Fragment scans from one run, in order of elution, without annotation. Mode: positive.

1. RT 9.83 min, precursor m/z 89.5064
78.0014 31
87.0050 100
87.1235 3
87.9283 2
88.0016 10

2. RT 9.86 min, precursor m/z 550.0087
113.9641 14
115.9599 100
117.9608 7
131.9773 10
133.9706 40
151.9826 6
166.9386 6
184.9568 9
229.9265 9
245.9416 7
247.9332 46
248.9199 12
249.9330 6
255.9845 6
258.9554 8
259.9332 11
299.9227 14
319.9396 6
320.9178 8
321.9262 18
339.9441 9
342.9272 11
411.9453 13
431.9449 7
451.9414 10
454.9379 13
470.9896 6
472.9435 8
484.9860 6
525.9941 12
526.0208 7
526.9911 99
527.4883 32
527.9910 10
528.9965 9
538.4932 14

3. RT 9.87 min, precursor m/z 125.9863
84.9612 100
97.9338 13
102.9478 6
107.0815 16
108.9641 11
118.9674 28
120.9801 12

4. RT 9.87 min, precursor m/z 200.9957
96.0905 12
114.9684 4
116.9623 12
117.9327 18
128.9529 14
131.9731 16
133.9903 15
134.9860 11
147.0344 15
147.9597 12
149.9840 9
150.9869 11
158.9596 51
159.9634 33
159.9815 17
160.9633 8
164.1176 16
171.9937 14
176.9728 42
177.9798 100
178.9639 11
179.9737 9
195.9922 20
196.9397 13

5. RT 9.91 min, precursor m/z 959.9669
228.9165 4
268.9242 3
279.9500 4
431.9460 7
437.1393 3
453.1244 6
477.9768 6
479.9712 4
519.3947 4
523.9517 4
529.3890 5
545.9824 4
546.9246 3
702.9393 3
715.4152 2
789.9996 6
827.0303 3
838.5947 3
860.9166 3
881.9577 2
901.9844 7
915.9716 11
922.0029 3
941.0067 6
941.4823 3
941.9915 4
955.9622 3
957.9572 4
958.0078 6
958.0470 8
959.9626 100

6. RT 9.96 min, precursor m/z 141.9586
97.9685 52
113.9658 78
114.0610 13
131.9741 56
141.9609 100

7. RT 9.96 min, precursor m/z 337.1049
128.0795 10
173.1003 7
189.1342 7
192.1651 3
195.0128 7
233.8804 7
240.8252 7
250.0304 6
252.9710 7
277.0836 8
293.1108 8
295.8882 12
311.1923 5
313.0259 9
313.1466 4
314.1446 5
315.1581 11
315.1948 8
318.2048 6
331.2104 4
333.1585 8
335.2618 3
337.1060 100

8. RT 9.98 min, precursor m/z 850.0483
227.9201 5
228.9040 9
236.9659 4
248.9117 4
248.9323 5
254.9687 4
255.9852 4
257.9488 4
287.9933 4
299.9277 4
319.9424 6
328.9655 4
338.1895 4
348.9918 5
359.9479 7
370.2297 4
400.9440 4
441.9801 3
451.9628 6
452.9334 3
543.9518 5
563.9825 10
568.9509 3
583.9670 4
584.9479 5
593.4442 4
655.9810 10
656.9608 3
675.9902 26
676.9955 4
695.0038 4
695.9832 4
807.9053 4
807.9959 100
809.0033 19
850.0358 64

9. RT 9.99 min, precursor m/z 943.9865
235.8300 8
291.8979 6
321.9480 9
348.8154 5
357.2434 15
394.4854 6
410.8601 13
433.1237 7
461.8753 2
542.9770 3
554.2487 5
657.9628 2
669.7460 5
670.2461 3
745.2614 5
785.4040 3
900.8665 7
923.5475 4
943.9988 100

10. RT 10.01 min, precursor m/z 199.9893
123.0863 27
128.9551 18
135.1150 10
135.9441 20
146.9713 9
146.9822 14
155.9681 10
158.9529 17
159.9648 14
176.9718 100
180.9470 10
189.0613 15
189.1217 21
192.8795 9
199.9879 13

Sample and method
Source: Homo sapiens
Acquired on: maXis
Preparation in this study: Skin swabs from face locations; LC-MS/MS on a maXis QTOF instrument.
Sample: time: day 14, 84 hours after use; material: facial skin swab; treatment: Colgate facial cleanser
Project: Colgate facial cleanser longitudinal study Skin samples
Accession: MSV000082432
